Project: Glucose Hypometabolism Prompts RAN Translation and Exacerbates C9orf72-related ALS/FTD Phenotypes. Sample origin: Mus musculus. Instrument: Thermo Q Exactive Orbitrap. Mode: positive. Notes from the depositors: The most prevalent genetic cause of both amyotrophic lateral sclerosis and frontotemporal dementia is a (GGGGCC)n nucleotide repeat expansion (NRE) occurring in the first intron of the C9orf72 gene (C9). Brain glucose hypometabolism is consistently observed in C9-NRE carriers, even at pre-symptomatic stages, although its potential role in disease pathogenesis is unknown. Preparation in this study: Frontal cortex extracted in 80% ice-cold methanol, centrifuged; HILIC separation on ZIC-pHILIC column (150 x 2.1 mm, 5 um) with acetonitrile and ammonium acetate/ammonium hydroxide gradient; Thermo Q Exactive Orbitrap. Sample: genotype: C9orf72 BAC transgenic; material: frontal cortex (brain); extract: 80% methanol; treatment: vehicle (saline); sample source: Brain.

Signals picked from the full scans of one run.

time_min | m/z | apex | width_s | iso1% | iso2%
12.54 | 278.062 | 7.0e4 | 18 | - | -
12.54 | 263.052 | 4.3e4 | 11 | - | -
12.54 | 188.091 | 2.4e4 | 87 | - | -
12.54 | 166.107 | 2.2e4 | 58 | - | -
12.56 | 416.871 | 5.0e4 | 28 | - | -
12.56 | 163.139 | 2.9e4 | 28 | - | -
12.56 | 218.065 | 2.1e4 | 23 | - | -
12.56 | 165.008 | 2.1e4 | 21 | - | -
12.56 | 284.052 | 1.9e4 | 9 | - | -
12.58 | 146.027 | 8.4e4 | 18 | - | -
12.58 | 286.067 | 4.6e4 | 10 | - | -
12.58 | 273.147 | 3.1e4 | 23 | - | -
12.58 | 446.104 | 2.7e4 | 10 | - | -
12.58 | 498.807 | 2.4e4 | 27 | - | -
12.58 | 276.107 | 2.4e4 | 14 | - | -
12.58 | 166.049 | 2.3e4 | 27 | - | -
12.58 | 128.045 | 1.6e4 | 13 | - | -
12.58 | 178.086 | 1.5e4 | 44 | - | -
12.60 | 562.153 | 1.3e5 | 14 | 20 | -
12.60 | 206.065 | 8.2e4 | 28 | - | -
12.60 | 484.115 | 4.8e4 | 14 | - | -
12.60 | 432.366 | 2.6e4 | 21 | - | -
12.60 | 211.107 | 1.7e4 | 36 | - | -
12.63 | 338.900 | 2.3e4 | 36 | - | -
12.65 | 261.036 | 7.2e4 | 22 | - | -
12.65 | 188.115 | 6.5e4 | 14 | - | -
12.65 | 369.248 | 6.4e4 | 21 | 29 | -
12.65 | 185.128 | 5.5e4 | 9 | - | -
12.65 | 163.125 | 3.6e4 | 32 | - | -
12.65 | 323.089 | 1.9e4 | 13 | - | -
12.65 | 444.269 | 1.7e4 | 9 | - | -
12.65 | 200.200 | 1.6e4 | 14 | - | -
12.65 | 168.101 | 1.5e4 | 10 | - | -
12.67 | 418.841 | 2.2e4 | 24 | - | -
12.67 | 300.191 | 1.9e4 | 21 | - | -
12.67 | 87.063 | 1.7e4 | 10 | - | -
12.69 | 243.073 | 1.2e5 | 31 | - | -
12.69 | 358.875 | 8.9e4 | 32 | - | -
12.69 | 140.037 | 2.3e4 | 24 | - | -
12.71 | 308.074 | 3.6e4 | 17 | - | -
12.71 | 375.222 | 3.0e4 | 11 | - | -
12.71 | 404.094 | 2.7e4 | 13 | - | -
12.73 | 273.036 | 1.6e5 | 13 | - | -
12.73 | 316.078 | 9.9e4 | 12 | - | -
12.73 | 219.004 | 5.2e4 | 11 | - | -
12.73 | 291.046 | 4.0e4 | 14 | - | -
12.73 | 237.015 | 3.6e4 | 12 | - | -
12.73 | 278.909 | 2.2e4 | 22 | - | -
12.73 | 460.866 | 1.6e4 | 17 | - | -
12.76 | 256.100 | 4.7e4 | 30 | - | -
12.76 | 227.138 | 1.6e4 | 5 | - | -
12.78 | 313.028 | 4.0e4 | 12 | - | -
12.78 | 290.063 | 2.8e4 | 9 | - | -
12.78 | 147.112 | 2.3e4 | 20 | - | -
12.78 | 132.081 | 1.8e4 | 27 | - | -
12.78 | 180.065 | 1.6e4 | 35 | - | -
12.80 | 303.046 | 1.3e5 | 14 | - | -
12.80 | 478.833 | 2.8e4 | 22 | - | -
12.80 | 343.039 | 2.8e4 | 13 | - | -
12.80 | 459.114 | 1.8e4 | 9 | - | -
12.82 | 124.058 | 1.1e5 | 368 | - | -
12.82 | 179.128 | 5.6e4 | 16 | - | -
12.82 | 357.248 | 5.1e4 | 22 | - | -
12.82 | 380.857 | 4.9e4 | 26 | - | -
12.82 | 321.057 | 4.5e4 | 14 | - | -
12.82 | 149.080 | 2.2e4 | 83 | - | -
12.82 | 141.090 | 2.1e4 | 51 | - | -
12.82 | 216.122 | 1.9e4 | 45 | - | -
12.82 | 173.164 | 1.7e4 | 55 | - | -
12.82 | 103.955 | 1.6e4 | 18 | - | -
12.84 | 262.906 | 4.3e4 | 31 | - | -
12.84 | 126.074 | 1.9e4 | 51 | - | -
12.87 | 449.075 | 5.4e4 | 12 | - | -
12.87 | 182.092 | 2.1e4 | 35 | - | -
12.87 | 219.169 | 1.9e4 | 14 | - | -
12.87 | 611.182 | 1.6e4 | 20 | - | -
12.89 | 76.075 | 3.3e4 | 63 | - | -
12.89 | 304.078 | 2.2e4 | 11 | - | -
12.91 | 240.924 | 6.2e4 | 43 | - | -
12.91 | 300.890 | 3.3e4 | 23 | - | -
12.93 | 158.921 | 2.7e4 | 50 | - | -
12.95 | 183.974 | 6.9e4 | 33 | - | -
12.95 | 164.929 | 2.3e4 | 20 | - | -
12.98 | 273.047 | 6.0e4 | 20 | - | -
12.98 | 163.139 | 3.3e4 | 39 | - | -
12.98 | 178.035 | 1.8e4 | 62 | - | -
12.98 | 380.111 | 1.6e4 | 15 | - | -
12.98 | 98.071 | 1.5e4 | 19 | - | -
13.00 | 297.159 | 1.6e4 | 14 | - | -
13.02 | 190.097 | 4.4e4 | 70 | - | -
13.02 | 346.123 | 4.3e4 | 15 | - | -
13.02 | 163.126 | 3.8e4 | 58 | - | -
13.02 | 220.925 | 2.2e4 | 17 | - | -
13.02 | 161.091 | 1.8e4 | 104 | - | -
13.02 | 201.123 | 1.8e4 | 26 | - | -
13.04 | 161.128 | 3.6e4 | 20 | - | -
13.04 | 431.175 | 3.1e4 | 11 | - | -
13.04 | 688.135 | 2.1e4 | 12 | - | -
13.04 | 146.060 | 1.9e4 | 35 | - | -
13.06 | 405.160 | 3.8e4 | 15 | - | -
13.06 | 230.230 | 3.1e4 | 184 | - | -
13.06 | 137.059 | 1.9e4 | 90 | - | -
13.06 | 178.143 | 1.8e4 | 34 | - | -
13.06 | 177.065 | 1.8e4 | 43 | - | -
13.06 | 101.096 | 1.6e4 | 28 | - | -
13.08 | 401.246 | 1.6e4 | 37 | - | -
13.10 | 191.163 | 5.9e4 | 24 | - | -
13.10 | 749.102 | 4.3e4 | 11 | - | -
13.10 | 172.096 | 3.6e4 | 345 | - | -
13.10 | 212.104 | 3.2e4 | 8 | - | -
13.10 | 422.104 | 2.7e4 | 11 | - | -
13.10 | 180.065 | 2.1e4 | 63 | - | -
13.10 | 623.955 | 2.1e4 | 13 | - | -
13.10 | 173.070 | 1.9e4 | 31 | - | -
13.12 | 727.120 | 1.5e5 | 10 | 28 | -
13.12 | 189.168 | 9.6e4 | 16 | - | -
13.12 | 519.177 | 4.7e4 | 23 | - | -
13.12 | 522.007 | 4.6e4 | 14 | - | -
13.12 | 189.148 | 4.3e4 | 20 | - | -
13.12 | 543.989 | 3.0e4 | 14 | - | -
13.12 | 290.079 | 2.3e4 | 28 | - | -
13.12 | 189.145 | 2.2e4 | 12 | - | -
13.12 | 225.122 | 2.2e4 | 62 | - | -
13.12 | 161.078 | 2.1e4 | 49 | - | -
13.12 | 464.023 | 2.1e4 | 7 | - | -
13.12 | 758.217 | 1.8e4 | 5 | - | -
13.12 | 118.122 | 1.7e4 | 40 | - | -
13.12 | 91.014 | 1.6e4 | 7 | - | -
13.14 | 506.004 | 5.7e4 | 15 | - | -
13.14 | 442.041 | 5.6e4 | 12 | - | -
13.14 | 329.073 | 4.8e4 | 12 | - | -
13.14 | 262.049 | 4.7e4 | 18 | - | -
13.14 | 417.160 | 3.6e4 | 12 | - | -
13.14 | 194.153 | 3.2e4 | 200 | - | -
13.14 | 575.151 | 2.6e4 | 14 | - | -
13.14 | 374.154 | 2.5e4 | 22 | - | -
13.14 | 131.089 | 2.3e4 | 27 | - | -
13.14 | 484.022 | 2.2e4 | 11 | - | -
13.14 | 537.164 | 2.0e4 | 302 | - | -
13.14 | 97.028 | 1.8e4 | 9 | - | -
13.14 | 106.065 | 1.7e4 | 35 | - | -
13.14 | 169.133 | 1.7e4 | 9 | - | -
13.14 | 246.132 | 1.7e4 | 10 | - | -
13.14 | 153.040 | 1.6e4 | 10 | - | -
13.16 | 190.156 | 1.1e5 | 16 | - | -
13.16 | 366.095 | 6.0e4 | 12 | - | -
13.16 | 212.084 | 5.4e4 | 34 | - | -
13.16 | 364.040 | 4.8e4 | 15 | - | -
13.16 | 402.020 | 4.6e4 | 16 | - | -
13.16 | 298.186 | 4.3e4 | 28 | - | -
13.16 | 462.040 | 3.8e4 | 15 | - | -
13.16 | 214.179 | 3.2e4 | 229 | - | -
13.16 | 408.027 | 2.9e4 | 19 | - | -
13.16 | 165.065 | 2.9e4 | 324 | - | -
13.16 | 315.157 | 2.8e4 | 28 | - | -
13.16 | 323.089 | 2.8e4 | 14 | - | -
13.16 | 193.097 | 2.6e4 | 75 | - | -
13.16 | 122.081 | 2.6e4 | 209 | - | -
13.16 | 235.079 | 2.5e4 | 33 | - | -
13.16 | 186.112 | 2.4e4 | 326 | - | -
13.16 | 84.057 | 2.3e4 | 107 | - | -
13.16 | 624.092 | 2.1e4 | 9 | - | -
13.16 | 260.033 | 2.0e4 | 6 | - | -
13.16 | 197.091 | 1.9e4 | 21 | - | -
13.16 | 279.158 | 1.9e4 | 11 | - | -
13.16 | 146.117 | 1.9e4 | 83 | - | -
13.16 | 113.034 | 1.8e4 | 14 | - | -
13.19 | 178.992 | 8.4e4 | 15 | - | -
13.19 | 214.098 | 5.7e4 | 32 | - | -
13.19 | 243.026 | 5.2e4 | 21 | - | -
13.19 | 212.086 | 4.7e4 | 10 | - | -
13.19 | 205.154 | 3.3e4 | 23 | - | -
13.19 | 198.075 | 3.2e4 | 13 | - | -
13.19 | 364.044 | 3.0e4 | 12 | - | -
13.19 | 308.075 | 2.9e4 | 19 | - | -
13.19 | 153.059 | 2.9e4 | 12 | - | -
13.19 | 311.089 | 2.9e4 | 37 | - | -
13.19 | 291.117 | 2.6e4 | 15 | - | -
13.19 | 232.117 | 2.2e4 | 65 | - | -
13.19 | 140.010 | 2.0e4 | 18 | - | -
13.19 | 175.086 | 2.0e4 | 8 | - | -
13.19 | 554.076 | 1.8e4 | 7 | - | -
13.19 | 215.102 | 1.8e4 | 14 | - | -
13.19 | 110.071 | 1.7e4 | 35 | - | -
13.21 | 278.062 | 2.3e5 | 19 | - | -
13.21 | 302.062 | 3.1e4 | 18 | - | -
13.21 | 930.115 | 2.5e4 | 10 | - | -
13.21 | 208.074 | 1.6e4 | 37 | - | -
13.23 | 567.060 | 3.7e4 | 15 | - | -
13.23 | 213.159 | 3.2e4 | 330 | - | -
13.23 | 225.015 | 2.0e4 | 10 | - | -
13.23 | 148.073 | 1.8e4 | 13 | - | -
13.25 | 261.036 | 3.0e5 | 20 | 7 | -
13.25 | 422.034 | 2.9e5 | 14 | 11 | -
13.25 | 538.081 | 8.0e4 | 13 | - | -
13.25 | 191.065 | 6.2e4 | 13 | - | -
13.25 | 283.018 | 5.9e4 | 19 | - | -
13.25 | 138.066 | 3.1e4 | 327 | - | -
13.25 | 611.024 | 2.6e4 | 16 | - | -
13.25 | 244.190 | 2.3e4 | 320 | - | -
13.25 | 242.230 | 2.0e4 | 14 | - | -
13.25 | 176.070 | 1.9e4 | 28 | - | -
13.27 | 589.042 | 1.1e5 | 13 | 19 | -
13.27 | 334.123 | 5.4e4 | 11 | - | -
13.27 | 304.247 | 1.9e4 | 20 | - | -
13.27 | 127.038 | 1.8e4 | 13 | - | -
13.27 | 351.067 | 1.8e4 | 13 | - | -
13.27 | 665.036 | 1.8e4 | 9 | - | -
13.29 | 359.083 | 1.6e5 | 11 | 10 | -
13.29 | 241.154 | 6.2e4 | 345 | - | -
13.29 | 279.066 | 1.9e4 | 11 | - | -
13.29 | 365.206 | 1.6e4 | 8 | - | -
13.31 | 240.142 | 2.1e4 | 316 | - | -
13.31 | 313.174 | 2.0e4 | 77 | - | -
13.31 | 259.189 | 1.8e4 | 32 | - | -
13.31 | 239.026 | 1.5e4 | 17 | - | -
13.33 | 163.139 | 3.0e4 | 13 | - | -
13.33 | 177.065 | 2.1e4 | 41 | - | -
13.33 | 205.081 | 2.0e4 | 19 | - | -
13.33 | 168.113 | 1.7e4 | 43 | - | -
13.33 | 148.086 | 1.6e4 | 9 | - | -
13.33 | 219.097 | 1.6e4 | 33 | - | -
13.35 | 167.045 | 1.7e4 | 57 | - | -
13.35 | 404.864 | 1.6e4 | 15 | - | -
13.38 | 235.912 | 3.2e4 | 99 | - | -
13.38 | 129.146 | 1.8e4 | 14 | - | -
13.38 | 168.101 | 1.8e4 | 46 | - | -
13.40 | 120.102 | 3.9e4 | 158 | - | -
13.40 | 147.983 | 2.2e4 | 130 | - | -
13.42 | 186.123 | 8.1e4 | 370 | - | -
13.42 | 488.189 | 7.0e4 | 12 | - | -
13.42 | 170.092 | 6.5e4 | 163 | - | -
13.42 | 125.107 | 5.2e4 | 366 | - | -
13.42 | 290.268 | 4.7e4 | 330 | - | -
13.42 | 248.087 | 3.8e4 | 12 | - | -
13.42 | 147.112 | 3.5e4 | 26 | - | -
13.42 | 230.139 | 3.4e4 | 187 | - | -
13.42 | 233.914 | 3.2e4 | 76 | - | -
13.42 | 152.047 | 2.9e4 | 169 | - | -
13.42 | 106.065 | 1.7e4 | 47 | - | -
13.44 | 278.099 | 8.0e4 | 13 | - | -
13.44 | 260.076 | 6.6e4 | 12 | - | -
13.44 | 146.081 | 6.4e4 | 361 | - | -
13.44 | 744.080 | 4.5e4 | 15 | - | -
13.44 | 212.105 | 3.0e4 | 21 | - | -
13.44 | 189.098 | 2.8e4 | 22 | - | -
13.44 | 331.001 | 1.5e4 | 13 | - | -
13.46 | 299.084 | 2.5e5 | 12 | 13 | -
13.46 | 321.066 | 2.6e4 | 8 | - | -
13.46 | 315.057 | 1.9e4 | 10 | - | -
13.46 | 419.042 | 1.7e4 | 6 | - | -
13.46 | 246.133 | 1.6e4 | 12 | - | -
13.46 | 167.117 | 1.6e4 | 52 | - | -
13.48 | 214.070 | 3.4e4 | 12 | - | -
13.48 | 191.113 | 2.4e4 | 23 | - | -
13.48 | 118.065 | 1.9e4 | 71 | - | -
13.48 | 259.189 | 1.7e4 | 29 | - | -
13.48 | 208.127 | 1.7e4 | 23 | - | -
13.50 | 508.001 | 7.6e4 | 21 | - | -
13.50 | 277.081 | 2.3e4 | 14 | - | -
13.50 | 163.086 | 1.8e4 | 24 | - | -
13.50 | 178.143 | 1.8e4 | 51 | - | -
13.53 | 320.107 | 4.1e4 | 14 | - | -
13.53 | 163.140 | 3.3e4 | 18 | - | -
13.57 | 134.071 | 4.7e4 | 322 | - | -
13.57 | 339.013 | 1.8e4 | 9 | - | -
13.59 | 305.000 | 3.9e4 | 12 | - | -
13.59 | 290.097 | 3.7e4 | 22 | - | -
13.59 | 402.976 | 1.8e4 | 10 | - | -
13.59 | 288.046 | 1.7e4 | 10 | - | -
13.61 | 173.128 | 2.8e4 | 132 | - | -
13.61 | 160.133 | 1.6e4 | 39 | - | -
13.63 | 375.113 | 5.9e4 | 12 | - | -
13.63 | 285.068 | 2.0e4 | 9 | - | -
13.63 | 157.169 | 1.9e4 | 50 | - | -
13.63 | 559.156 | 1.7e4 | 21 | - | -
13.63 | 182.092 | 1.6e4 | 39 | - | -
13.63 | 611.182 | 1.6e4 | 43 | - | -
13.63 | 242.230 | 1.6e4 | 21 | - | -
13.66 | 270.147 | 5.5e4 | 53 | - | -
13.66 | 98.071 | 1.9e4 | 42 | - | -
13.66 | 118.122 | 1.7e4 | 105 | - | -
13.66 | 197.091 | 1.7e4 | 24 | - | -
13.66 | 169.133 | 1.6e4 | 29 | - | -
13.68 | 307.082 | 1.7e5 | 13 | 23 | -
13.68 | 166.107 | 1.6e4 | 25 | - | -
13.68 | 195.112 | 1.6e4 | 23 | - | -
13.70 | 635.139 | 9.1e4 | 13 | 25 | -
13.72 | 163.139 | 3.4e4 | 33 | - | -
13.72 | 212.105 | 3.3e4 | 20 | - | -
13.72 | 176.037 | 2.8e4 | 12 | - | -
13.74 | 306.092 | 4.1e4 | 13 | - | -
13.74 | 247.094 | 2.9e4 | 59 | - | -
13.74 | 274.013 | 2.4e4 | 12 | - | -
13.74 | 231.133 | 2.4e4 | 331 | - | -
13.74 | 657.121 | 1.8e4 | 7 | - | -
13.79 | 249.071 | 1.8e5 | 12 | 11 | -
13.79 | 230.124 | 3.5e4 | 43 | - | -
13.79 | 198.112 | 2.0e4 | 197 | - | -
13.79 | 175.118 | 1.6e4 | 16 | - | -
13.81 | 188.139 | 2.3e4 | 15 | - | -
13.81 | 271.052 | 2.0e4 | 8 | - | -
13.81 | 110.071 | 2.0e4 | 48 | - | -
13.83 | 509.153 | 2.8e4 | 12 | - | -
13.83 | 261.120 | 2.1e4 | 63 | - | -
13.86 | 142.948 | 1.4e5 | 99 | - | -
13.86 | 163.125 | 3.8e4 | 88 | - | -
13.86 | 202.143 | 1.8e4 | 81 | - | -
13.90 | 246.921 | 1.7e4 | 34 | - | -
13.92 | 189.134 | 2.3e5 | 18 | - | -
13.92 | 347.228 | 2.1e4 | 17 | - | -
13.92 | 308.108 | 2.1e4 | 12 | - | -
13.97 | 569.079 | 1.9e4 | 8 | - | -
13.97 | 222.005 | 1.9e4 | 24 | - | -
13.99 | 322.909 | 2.0e4 | 24 | - | -
13.99 | 190.137 | 2.0e4 | 13 | - | -
13.99 | 157.060 | 1.6e4 | 17 | - | -
14.01 | 115.086 | 1.4e5 | 39 | - | -
14.01 | 203.150 | 8.0e4 | 17 | - | -
14.01 | 260.019 | 2.1e4 | 5 | - | -
14.01 | 151.050 | 1.7e4 | 45 | - | -
14.03 | 590.087 | 5.9e4 | 13 | - | -
14.03 | 654.058 | 3.6e4 | 14 | - | -
14.05 | 182.138 | 1.9e4 | 45 | - | -
14.05 | 226.164 | 1.7e4 | 56 | - | -
14.05 | 201.123 | 1.5e4 | 22 | - | -
14.08 | 542.127 | 1.7e4 | 6 | - | -
14.08 | 437.186 | 1.6e4 | 6 | - | -
14.10 | 428.035 | 4.3e4 | 29 | - | -
14.10 | 452.149 | 3.7e4 | 15 | - | -
14.10 | 259.091 | 3.3e4 | 9 | - | -
14.10 | 371.042 | 2.8e4 | 9 | - | -
14.10 | 247.177 | 2.5e4 | 11 | - | -
14.10 | 185.076 | 1.8e4 | 11 | - | -
14.10 | 227.138 | 1.6e4 | 76 | - | -
14.12 | 538.166 | 2.9e5 | 11 | 24 | -
14.12 | 363.149 | 1.2e5 | 10 | 13 | -
14.12 | 475.202 | 9.8e4 | 10 | - | -
14.12 | 155.117 | 6.1e4 | 365 | - | -
14.12 | 212.084 | 5.0e4 | 30 | - | -
14.12 | 250.050 | 4.9e4 | 18 | - | -
14.12 | 378.186 | 4.7e4 | 13 | - | -
14.12 | 252.143 | 4.4e4 | 78 | - | -
14.12 | 123.594 | 4.4e4 | 9 | - | -
14.12 | 257.098 | 3.6e4 | 55 | - | -
14.12 | 152.099 | 2.2e4 | 193 | - | -
14.12 | 200.127 | 1.9e4 | 242 | - | -
14.12 | 401.246 | 1.8e4 | 11 | - | -
14.12 | 76.273 | 1.7e4 | 6 | - | -
14.12 | 101.096 | 1.7e4 | 241 | - | -
14.12 | 279.158 | 1.6e4 | 21 | - | -
14.14 | 287.086 | 1.7e5 | 10 | 11 | -
14.14 | 322.123 | 1.0e5 | 10 | - | -
14.14 | 349.060 | 1.0e5 | 14 | - | -
14.14 | 667.080 | 7.5e4 | 15 | 21 | -
14.14 | 451.165 | 6.3e4 | 11 | - | -
14.14 | 70.128 | 6.3e4 | 6 | - | -
14.14 | 158.044 | 5.6e4 | 10 | - | -
14.14 | 366.149 | 5.1e4 | 11 | - | -
14.14 | 609.186 | 4.8e4 | 9 | - | -
14.14 | 269.075 | 4.2e4 | 9 | - | -
14.14 | 241.081 | 4.1e4 | 11 | - | -
14.14 | 612.179 | 3.9e4 | 11 | - | -
14.14 | 350.154 | 3.8e4 | 11 | - | -
14.14 | 304.174 | 3.8e4 | 333 | - | -
14.14 | 516.184 | 3.5e4 | 9 | - | -
14.14 | 647.142 | 3.5e4 | 8 | - | -
14.14 | 626.213 | 3.4e4 | 5 | - | -
14.14 | 70.128 | 2.4e4 | 9 | - | -
14.14 | 196.125 | 2.2e4 | 69 | - | -
14.14 | 136.039 | 2.1e4 | 14 | - | -
14.14 | 611.182 | 2.0e4 | 63 | - | -
14.14 | 370.232 | 1.8e4 | 17 | - | -
14.14 | 389.075 | 1.8e4 | 6 | - | -
14.14 | 197.091 | 1.7e4 | 10 | - | -
14.14 | 177.065 | 1.6e4 | 23 | - | -
14.16 | 172.133 | 4.1e4 | 327 | - | -
14.16 | 447.037 | 4.0e4 | 13 | - | -
14.16 | 210.169 | 3.1e4 | 103 | - | -
14.16 | 141.090 | 2.1e4 | 34 | - | -
14.16 | 173.164 | 2.0e4 | 109 | - | -
14.16 | 195.076 | 1.6e4 | 17 | - | -
14.18 | 97.076 | 4.7e4 | 362 | - | -
14.18 | 681.088 | 2.7e4 | 6 | - | -
14.18 | 476.205 | 2.5e4 | 9 | - | -
14.18 | 237.195 | 1.9e4 | 307 | - | -
14.18 | 209.091 | 1.7e4 | 18 | - | -
14.18 | 178.122 | 1.6e4 | 100 | - | -
14.20 | 195.122 | 2.1e5 | 81 | - | -
14.20 | 212.086 | 4.8e4 | 19 | - | -
14.20 | 260.171 | 2.5e4 | 18 | - | -
14.20 | 313.175 | 2.4e4 | 79 | - | -
14.20 | 659.106 | 2.2e4 | 6 | - | -
14.20 | 174.148 | 2.1e4 | 312 | - | -
14.20 | 187.096 | 2.0e4 | 158 | - | -
14.20 | 175.071 | 1.8e4 | 67 | - | -
14.20 | 167.044 | 1.7e4 | 8 | - | -
14.20 | 193.097 | 1.7e4 | 53 | - | -
14.22 | 376.999 | 1.7e5 | 14 | 9 | -
14.22 | 170.117 | 2.7e4 | 186 | - | -
